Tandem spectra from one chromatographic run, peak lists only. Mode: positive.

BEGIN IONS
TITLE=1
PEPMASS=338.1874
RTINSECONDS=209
338.1866 999
168.0519 267
218.0913 156
247.1325 78
218.1265 74
151.0523 53
321.1728 48
191.1062 47
190.0918 42
136.0625 41
219.1093 39
136.1001 35
171.0946 35
248.1263 34
135.0593 33
199.1299 33
204.1173 33
110.0682 32
310.2089 32
219.1359 31
310.1803 31
116.0679 28
END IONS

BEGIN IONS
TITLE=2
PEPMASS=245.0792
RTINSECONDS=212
245.0783 999
120.0803 419
86.0940 87
154.0757 87
98.0604 80
225.1249 74
155.0807 72
181.1002 72
153.0981 58
99.0600 54
127.0871 54
95.0838 49
121.0800 45
115.0715 43
190.1711 43
195.0681 40
202.1388 40
222.1013 38
193.0604 37
124.0777 35
188.0623 35
215.0641 34
END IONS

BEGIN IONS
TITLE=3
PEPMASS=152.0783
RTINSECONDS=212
122.0839 999
129.0645 808
138.0682 629
123.0910 561
110.0596 483
135.0903 460
149.0515 427
136.0221 404
141.0748 359
125.0636 337
123.0439 314
85.0728 292
110.0363 270
124.0968 270
108.0787 258
97.9923 247
120.0709 236
138.0287 225
END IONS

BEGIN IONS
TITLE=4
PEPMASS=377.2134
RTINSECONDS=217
166.0860 999
120.0803 644
287.1528 570
148.0751 555
377.2184 378
315.1456 330
220.0721 304
229.1529 300
184.1354 228
86.0959 200
192.0746 197
288.1544 139
256.0997 121
167.1163 105
242.0826 80
202.0608 77
364.6551 77
331.1153 72
103.0526 69
119.0597 69
125.0705 69
193.0787 66
END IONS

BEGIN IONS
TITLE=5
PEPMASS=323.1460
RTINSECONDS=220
323.1442 999
276.1349 377
131.0838 86
317.1041 75
129.0690 65
277.1458 65
279.0741 45
248.1423 37
125.9945 35
220.0914 33
116.0656 32
229.0902 32
122.0989 31
145.0883 31
157.0720 31
279.1145 31
319.0488 31
214.0234 30
289.1255 30
97.0799 29
121.0853 29
104.0447 28
END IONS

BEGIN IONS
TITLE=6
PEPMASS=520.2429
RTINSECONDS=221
520.2436 999
463.7029 350
464.2012 162
249.1590 56
229.1558 50
86.0941 38
414.6848 36
136.0753 32
465.2096 29
464.7113 28
333.1452 28
263.1429 16
415.1936 16
465.6991 16
154.0162 15
421.1774 15
227.1030 13
87.0976 13
360.1788 13
155.0753 13
310.1140 13
290.0574 13
END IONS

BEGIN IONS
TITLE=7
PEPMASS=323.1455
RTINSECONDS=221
323.1453 999
276.1363 176
129.0714 44
91.0539 33
251.1262 32
277.1424 30
193.1480 27
179.0603 27
118.0635 24
158.0885 24
191.1483 22
317.1538 22
235.0313 21
86.0949 21
156.0826 20
81.0687 19
317.1059 19
99.0575 19
248.1258 19
176.1409 17
208.1474 17
211.1484 16
END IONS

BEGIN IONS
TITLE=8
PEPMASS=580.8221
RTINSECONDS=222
235.1438 999
207.1471 333
179.1550 223
344.1781 193
86.0954 155
236.1509 101
342.1786 97
227.1034 90
208.1580 77
199.1061 71
217.1338 66
195.1127 60
345.1900 60
120.0838 48
101.0701 47
345.6983 47
427.2655 47
84.0423 43
87.0987 43
148.0751 39
337.2406 39
153.1031 39
END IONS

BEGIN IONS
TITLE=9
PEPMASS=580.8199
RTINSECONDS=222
235.1430 999
207.1495 268
344.1797 190
120.0805 137
86.0959 127
236.1415 120
179.1557 103
227.0982 100
84.0430 82
143.1143 79
199.1059 71
254.1517 65
455.2648 65
342.1948 61
165.1400 55
410.2097 50
244.1426 47
556.3444 46
133.0816 44
208.1644 44
269.1153 44
408.2750 44
END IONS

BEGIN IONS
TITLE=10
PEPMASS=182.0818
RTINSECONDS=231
182.0784 999
155.1168 463
165.1029 198
105.0329 172
163.0739 160
146.9907 140
110.0755 121
150.0789 118
139.9244 112
97.0271 109
123.0414 102
115.0255 99
169.0638 96
123.0884 86
147.0922 86
149.9475 86
165.0741 86
138.0558 83
155.0426 83
164.0647 80
139.0604 77
178.9976 77
END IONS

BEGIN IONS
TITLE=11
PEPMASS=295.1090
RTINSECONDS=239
235.0880 999
295.1071 802
167.0586 491
265.1009 467
185.0730 232
213.0644 218
264.0965 190
237.1041 162
140.0596 159
168.0681 149
236.0871 121
200.1353 111
121.0777 107
220.1006 104
167.0909 100
259.0458 97
186.0754 90
82.9527 86
293.1047 83
219.0165 80
293.1730 80
112.9883 76
END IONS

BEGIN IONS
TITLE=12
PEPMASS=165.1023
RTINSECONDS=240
165.1043 999
124.0893 231
123.0919 178
135.0919 165
84.9589 157
120.9835 140
121.0744 120
138.0743 120
149.0743 116
139.1213 111
119.9767 107
137.1053 107
148.8861 99
120.0820 91
133.0724 91
115.9444 87
122.0824 87
150.9797 83
103.0556 78
120.0734 70
125.1348 62
END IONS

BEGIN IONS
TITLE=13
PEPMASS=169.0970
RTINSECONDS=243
169.0987 999
141.1011 146
121.1084 90
166.0780 90
150.0431 88
86.0615 85
81.0373 83
85.0264 72
98.0615 72
96.0801 67
126.0908 67
151.0912 56
126.9886 54
85.9622 47
140.1117 45
152.0316 45
100.9892 40
154.0126 40
END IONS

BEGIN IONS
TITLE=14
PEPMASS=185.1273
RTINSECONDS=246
86.0954 999
97.0636 912
105.9359 620
175.0773 517
114.9568 500
138.0540 500
173.0760 500
116.9715 482
114.0873 448
115.0264 448
161.0666 448
135.9463 431
137.0415 413
163.1187 413
119.0150 396
124.0950 396
134.9700 396
109.9951 379
129.1038 379
145.9152 379
156.1159 327
138.0960 310
END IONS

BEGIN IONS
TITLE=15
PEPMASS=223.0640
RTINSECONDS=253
223.0613 999
120.0793 488
208.0378 368
169.0358 280
175.0951 280
130.9812 240
201.9727 240
93.0669 232
185.1296 224
197.1191 224
207.0285 224
193.0051 208
209.0590 208
176.0898 200
190.9886 200
210.0047 192
97.9902 184
208.9585 168
210.9528 160
84.9603 144
151.0928 144
193.0381 136
END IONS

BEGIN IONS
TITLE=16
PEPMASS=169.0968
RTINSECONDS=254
169.0993 999
141.0961 168
117.0249 97
98.0661 83
130.0125 83
105.0696 80
122.0684 80
141.0669 77
99.0607 75
110.0967 66
153.8051 66
84.9513 55
140.0822 52
139.9775 47
154.0137 39
END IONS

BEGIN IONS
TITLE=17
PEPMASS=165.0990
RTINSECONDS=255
120.0795 999
165.1009 794
84.9574 573
135.0928 224
125.9868 205
147.0905 196
137.1089 141
141.0553 116
116.0373 113
139.0889 110
91.0591 104
122.0844 89
98.0602 86
123.0997 86
124.0808 83
134.0553 83
139.1263 77
154.0514 70
83.9751 64
143.9974 64
146.0761 58
162.0049 58
END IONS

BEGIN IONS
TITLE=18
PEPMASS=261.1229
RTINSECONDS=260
261.1266 999
86.0959 244
107.0491 169
136.0739 164
155.0757 164
257.1229 145
147.0427 141
235.0615 141
133.0645 136
136.0409 131
237.1229 131
249.1323 131
153.0620 127
234.1290 127
244.1445 117
138.9570 113
75.0536 103
98.0595 103
243.2002 98
151.0726 94
233.0339 89
213.9505 84
END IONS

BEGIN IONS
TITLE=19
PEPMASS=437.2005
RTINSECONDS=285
203.1016 999
207.1121 509
136.0770 464
204.1007 180
86.0938 126
235.1066 126
143.0368 113
193.0241 113
366.1663 113
199.0737 106
210.0038 106
221.1180 97
151.0902 90
255.1249 90
198.9950 87
314.8609 87
262.1247 84
119.0529 81
181.0966 81
214.1298 81
249.1180 81
137.0770 77
END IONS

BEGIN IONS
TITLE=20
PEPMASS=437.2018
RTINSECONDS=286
203.1042 999
136.0749 432
207.1120 265
235.1076 96
204.0927 91
211.1467 89
326.2066 82
395.0223 68
353.0610 66
116.0695 62
202.9142 60
141.8892 57
208.1277 55
197.1216 52
232.0533 52
239.1889 52
231.0093 48
273.1222 48
293.0523 48
309.0189 48
391.1886 48
341.0482 46
END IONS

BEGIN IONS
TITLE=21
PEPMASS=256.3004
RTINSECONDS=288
256.3015 999
197.1313 87
106.0506 83
110.0645 75
169.1426 65
130.9997 63
124.1094 61
144.0340 61
86.0957 59
83.0875 57
234.1184 55
85.0605 53
217.0596 51
130.0428 47
89.0579 45
167.0508 45
165.9946 37
END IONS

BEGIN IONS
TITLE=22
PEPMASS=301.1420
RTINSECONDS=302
301.1418 999
84.0449 123
188.0714 112
257.0107 104
261.1197 98
299.0883 93
116.0663 87
258.9999 87
285.0574 81
86.0967 79
137.0038 79
120.0812 73
191.9512 73
154.1197 70
84.9594 67
98.9765 62
262.1050 62
297.0889 62
110.0710 59
299.3403 59
149.0084 56
186.0208 56
END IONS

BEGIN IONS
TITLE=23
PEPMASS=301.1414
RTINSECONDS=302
301.1397 999
84.9574 148
116.0667 148
136.0647 126
197.0129 115
221.9979 111
237.1042 111
296.0129 111
120.0799 104
163.0692 104
151.0855 92
223.0095 92
299.0817 89
144.0847 81
176.9697 81
194.0759 81
131.0798 78
176.8806 78
259.0943 74
281.0780 74
215.0208 70
245.0859 67
END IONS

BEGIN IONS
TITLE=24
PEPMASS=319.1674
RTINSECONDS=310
319.1678 999
110.0730 147
102.0631 134
131.0808 126
160.0320 126
270.9427 126
201.0760 122
229.2029 118
171.0827 113
211.9240 105
299.0957 105
185.9900 101
202.0327 101
116.0668 97
303.0079 97
289.1026 92
302.1723 92
104.9764 88
159.0830 88
176.0135 88
213.0569 84
263.1991 76
END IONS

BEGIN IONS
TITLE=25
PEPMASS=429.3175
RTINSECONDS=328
429.3199 999
215.1379 147
84.0424 143
319.0256 109
233.0995 106
310.1885 106
84.9399 94
155.8757 94
395.1940 94
156.9931 90
211.1296 90
230.8560 90
252.9512 90
391.6890 90
194.0553 87
299.0723 87
366.0566 83
141.0712 79
305.8945 79
251.0135 75
294.1551 75
273.9783 72
END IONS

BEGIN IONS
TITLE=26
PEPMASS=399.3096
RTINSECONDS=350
399.3079 999
175.0134 72
397.3134 49
133.0643 48
90.9804 33
286.9385 31
378.9160 29
397.7045 28
115.9601 26
291.1319 26
397.1870 26
169.9051 25
336.9601 24
288.0905 23
375.2143 22
341.1566 21
371.1530 21
361.1221 19
231.0772 14
183.0762 13
370.2346 13
END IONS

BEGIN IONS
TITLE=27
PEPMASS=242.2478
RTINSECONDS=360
242.2475 999
86.0994 112
189.0865 92
83.0848 89
238.9120 86
197.1344 73
225.1214 69
227.0918 66
200.9126 46
225.1650 46
120.0804 43
END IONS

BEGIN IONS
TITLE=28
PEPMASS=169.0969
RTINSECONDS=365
169.0995 999
157.0355 200
98.0603 128
116.9214 128
124.0322 121
117.0175 114
126.0898 100
137.0690 97
150.0542 93
113.1095 90
124.0748 80
157.9757 80
109.0731 73
126.1272 69
97.0655 55
151.0703 55
END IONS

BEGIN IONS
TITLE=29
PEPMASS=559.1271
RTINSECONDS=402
559.1287 999
373.0985 77
225.0433 60
357.0550 52
227.0336 43
374.1067 38
361.1946 36
359.0852 32
356.0618 30
227.1060 25
301.1690 25
193.0973 24
209.0244 23
224.9694 23
233.1162 23
186.1395 22
143.0662 21
408.2958 20
266.9331 20
286.9906 20
223.0742 19
463.2359 19
END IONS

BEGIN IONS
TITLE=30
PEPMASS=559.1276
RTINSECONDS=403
559.1298 999
357.0646 165
225.0448 155
199.1330 134
301.2097 134
520.2209 104
360.1970 101
227.0330 96
328.1352 96
480.2028 94
226.0645 84
509.2151 84
171.1433 79
268.0030 76
425.7180 76
229.1546 74
299.0837 74
235.1394 71
334.2398 71
244.8643 68
264.1401 68
224.0657 66
END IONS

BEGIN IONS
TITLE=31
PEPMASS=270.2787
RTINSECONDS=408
270.2766 999
184.1092 112
215.0005 102
103.0513 95
226.2302 72
268.2468 72
251.2238 69
208.0984 66
161.0808 62
85.1002 46
END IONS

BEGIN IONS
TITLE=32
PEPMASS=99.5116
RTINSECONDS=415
97.0099 999
88.0022 617
78.9976 107
83.9900 96
85.9390 88
92.9458 48
END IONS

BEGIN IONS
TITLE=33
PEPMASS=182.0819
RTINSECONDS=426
182.0829 999
164.0802 259
135.0910 155
140.0775 155
117.0651 144
156.0690 144
138.0686 137
127.0939 118
149.0511 115
120.0080 107
93.0436 104
122.0345 81
137.1083 81
155.1206 81
116.9685 67
166.0499 67
140.9638 41
END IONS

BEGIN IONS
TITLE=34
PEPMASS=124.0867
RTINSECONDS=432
124.0865 999
101.9513 70
END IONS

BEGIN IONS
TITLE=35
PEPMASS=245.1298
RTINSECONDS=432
245.1321 999
120.0771 419
181.0971 360
154.0725 243
198.1857 194
194.1250 149
221.1428 130
212.1362 126
202.1244 112
131.0697 108
133.9687 99
107.0838 90
179.9701 85
175.1217 81
124.0881 77
172.1163 77
145.9863 59
END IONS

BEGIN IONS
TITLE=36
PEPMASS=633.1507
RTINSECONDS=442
633.1492 999
357.0703 43
373.0951 37
299.0795 35
356.0668 35
225.0371 30
358.0568 26
371.1011 26
374.1008 25
285.0126 25
372.0956 21
225.0607 21
239.0981 18
355.0838 17
283.0344 17
447.1212 17
460.1971 16
226.0585 15
432.0840 14
269.9778 14
364.0906 14
223.0412 13
END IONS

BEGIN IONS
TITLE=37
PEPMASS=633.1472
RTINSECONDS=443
633.1473 999
373.0932 91
225.0553 65
371.0990 63
301.0624 51
356.0628 45
299.0641 44
359.0638 41
129.1025 39
208.9984 39
357.0624 38
287.0056 37
285.0055 35
75.0639 34
145.0370 31
175.0653 30
227.0309 29
327.6924 29
631.3369 29
233.1241 28
249.1113 27
191.9663 26
END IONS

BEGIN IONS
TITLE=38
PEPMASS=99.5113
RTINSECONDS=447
97.0076 999
99.5108 246
88.5029 141
76.5104 132
87.9998 57
END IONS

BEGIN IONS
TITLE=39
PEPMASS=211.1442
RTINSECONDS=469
211.1467 999
86.0945 145
98.0602 134
183.1464 92
154.0709 80
155.1530 39
137.0659 36
179.0949 34
114.0826 32
153.0622 32
138.1485 31
138.1308 29
165.1300 28
185.0647 28
185.1625 28
111.0602 26
150.1291 26
197.9034 25
153.1593 24
183.1228 24
134.0956 23
182.1335 19
END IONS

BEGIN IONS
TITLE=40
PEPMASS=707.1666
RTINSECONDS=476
707.1683 999
373.1028 85
223.0527 74
357.0594 73
299.0641 66
300.0588 64
356.0701 53
372.1050 51
355.0672 50
297.0808 45
224.0630 44
225.0534 42
301.0569 42
227.0361 42
447.1150 39
361.0250 38
167.0536 31
431.0977 31
371.0990 30
475.7866 29
107.0145 24
705.4987 24
END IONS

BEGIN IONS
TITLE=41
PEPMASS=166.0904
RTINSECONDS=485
120.0821 999
124.0880 555
103.0547 222
121.0833 183
139.1216 179
99.1001 164
139.0873 154
125.0709 125
158.0724 116
83.0592 106
142.9641 101
145.0013 87
END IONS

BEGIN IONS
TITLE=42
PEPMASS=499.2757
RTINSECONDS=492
499.2762 999
285.8198 83
184.8909 81
124.0749 66
174.1141 56
287.0099 54
317.9755 54
497.2758 54
256.1321 52
298.0265 50
233.1372 49
173.1250 47
333.0413 47
290.8273 43
169.0739 41
249.1238 41
365.2375 41
107.9633 39
116.0713 39
168.0596 39
226.9492 37
284.8139 37
END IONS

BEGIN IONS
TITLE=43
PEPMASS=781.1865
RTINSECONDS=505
781.1901 999
372.0980 159
371.0997 156
299.0623 135
355.0728 123
373.1005 119
225.0399 96
357.0719 80
223.0666 73
356.0686 66
301.0598 63
446.1205 63
300.0639 56
297.0837 52
226.0419 47
285.0060 43
374.0991 42
431.0837 41
359.0242 41
445.1152 40
430.0943 36
447.1170 35
END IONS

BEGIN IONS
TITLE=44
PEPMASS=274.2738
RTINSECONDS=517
274.2766 999
259.1454 144
106.0897 139
86.0979 107
107.9670 93
120.0839 73
84.0782 71
88.0724 66
157.0766 64
237.1269 64
256.2657 54
115.0737 46
96.9200 44
175.0785 42
239.0701 39
122.0457 37
END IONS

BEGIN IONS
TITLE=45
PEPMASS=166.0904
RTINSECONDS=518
124.0857 999
120.0801 705
166.0937 643
103.0551 275
125.0680 186
121.0831 182
107.0481 132
147.0415 132
120.0607 124
126.0674 124
122.0818 105
139.0958 105
131.0385 97
132.0816 97
137.1054 89
150.0514 89
83.0569 85
139.1220 77
156.0766 77
132.9624 62
147.0809 50
95.0466 46
END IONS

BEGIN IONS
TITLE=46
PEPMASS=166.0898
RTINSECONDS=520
120.0807 999
124.0841 579
166.0934 288
149.1075 126
123.0876 106
147.0926 99
95.0621 96
125.0828 96
139.0906 89
83.0578 79
98.1039 79
139.1224 79
121.0871 76
148.0880 73
108.0682 63
156.0719 56
153.0611 53
142.9785 50
126.0168 43
END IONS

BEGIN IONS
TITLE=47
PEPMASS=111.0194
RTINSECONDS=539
106.0148 999
97.0082 734
98.0079 381
107.0125 332
93.0041 174
105.9956 149
98.9953 133
87.9944 87
109.0179 50
END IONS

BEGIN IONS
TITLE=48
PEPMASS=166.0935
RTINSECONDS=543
166.0961 999
124.0850 627
120.0779 565
95.0602 367
125.0724 212
139.1117 203
93.0741 159
151.0862 154
133.0718 145
82.0216 130
85.0459 125
122.0819 125
111.0790 111
83.0648 92
103.0502 92
125.0976 87
153.1018 82
148.0792 77
96.0614 72
END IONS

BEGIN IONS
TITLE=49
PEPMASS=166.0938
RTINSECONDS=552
120.0791 999
124.0881 839
147.0930 322
125.0818 279
123.0899 184
121.0758 180
103.0514 168
139.0846 157
137.0986 107
109.1003 84
122.0823 84
122.0982 73
83.0582 69
136.1015 65
END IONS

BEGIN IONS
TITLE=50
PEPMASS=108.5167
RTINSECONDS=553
107.0126 999
END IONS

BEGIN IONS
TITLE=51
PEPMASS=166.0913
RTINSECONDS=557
120.0795 999
124.0880 508
139.1253 373
166.0915 289
123.0949 196
95.0586 140
121.0834 137
149.0879 86
122.0828 77
131.0494 49
132.0653 49
139.0894 37
134.0794 33
109.0950 30
126.0862 30
END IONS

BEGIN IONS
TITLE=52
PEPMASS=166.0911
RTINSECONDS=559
120.0806 999
124.0838 659
95.0595 224
103.0523 168
123.0808 148
139.1156 125
108.0657 99
125.0630 92
149.0892 92
107.0503 86
135.0874 82
84.0800 79
137.0739 76
147.0889 69
105.0722 63
131.0488 56
149.0638 53
END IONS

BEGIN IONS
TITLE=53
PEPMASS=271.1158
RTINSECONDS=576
271.1162 999
227.2755 107
256.2518 90
254.2476 83
225.1177 70
172.1350 67
269.2620 63
269.1368 57
240.1128 50
END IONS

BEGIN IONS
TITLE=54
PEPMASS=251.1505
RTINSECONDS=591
251.1509 999
110.0668 281
223.1574 213
166.0629 156
95.0648 140
156.1777 129
212.2444 122
249.0945 122
86.0954 95
93.0454 95
81.0640 84
138.0656 84
137.1057 80
193.1819 76
156.0583 68
123.0465 61
123.0974 53
END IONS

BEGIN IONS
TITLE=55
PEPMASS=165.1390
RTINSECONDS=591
165.1403 999
124.0842 402
120.0790 370
148.0870 103
95.0578 85
125.0694 85
93.0662 82
147.0920 71
134.9632 69
123.0621 61
122.0771 48
END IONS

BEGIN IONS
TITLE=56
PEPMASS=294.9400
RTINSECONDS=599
158.9656 999
90.9761 495
226.9535 270
293.2009 181
293.1288 172
213.1498 155
212.0674 141
175.0708 133
254.2612 128
154.8211 115
182.0838 110
84.0888 106
118.0713 106
80.9512 102
144.0660 102
159.1875 97
234.1344 84
189.0590 80
233.1355 80
176.1434 75
247.0668 75
293.1010 75
END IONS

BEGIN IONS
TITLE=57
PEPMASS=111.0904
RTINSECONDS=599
111.0911 999
80.0724 108
106.0133 102
87.9990 89
END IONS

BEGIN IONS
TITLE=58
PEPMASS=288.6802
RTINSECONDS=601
110.0700 999
116.0705 833
251.1488 674
223.1559 495
178.1334 309
86.0944 194
117.0745 141
252.1507 84
161.1079 76
83.0599 74
95.0647 74
224.1743 72
138.0571 65
169.1341 61
82.0543 60
111.0702 60
110.0913 56
211.1299 49
228.8871 49
206.1269 47
272.0978 47
264.8858 44
END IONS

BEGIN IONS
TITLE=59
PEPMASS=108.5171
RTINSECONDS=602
106.0143 999
97.0093 909
87.0049 570
88.0042 469
98.0119 440
86.0026 121
84.9456 104
89.0094 93
91.0070 81
100.0182 81
88.9371 76
85.0066 73
102.9578 62
101.0106 51
104.1039 51
104.0435 48
98.0758 31
END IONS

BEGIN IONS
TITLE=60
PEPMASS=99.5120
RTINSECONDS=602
97.0094 999
88.0037 484
98.0069 192
89.0006 43
END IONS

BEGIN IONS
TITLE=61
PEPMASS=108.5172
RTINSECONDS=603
96.0094 999
87.0035 911
106.0153 312
97.0090 300
98.0149 242
86.0088 176
88.0016 93
107.0156 73
105.0133 69
89.0022 68
95.0122 63
77.9992 39
92.0801 37
100.0264 37
88.0236 36
91.0281 36
96.1178 32
104.0182 30
END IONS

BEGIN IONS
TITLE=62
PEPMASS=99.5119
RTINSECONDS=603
97.0087 999
88.0030 364
98.0064 232
87.0026 112
89.0024 67
78.9996 31
96.0050 30
END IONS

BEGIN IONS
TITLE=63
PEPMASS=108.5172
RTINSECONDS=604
87.0038 999
96.0086 734
77.9985 93
98.0130 71
86.0062 63
95.0110 58
105.0142 51
97.0091 47
106.0131 44
END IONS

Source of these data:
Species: Staphylococcus haemolyticus
Mass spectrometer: maXis 4G
Sample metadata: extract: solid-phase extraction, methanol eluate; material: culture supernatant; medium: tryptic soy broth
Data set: AMG Bloom Attack
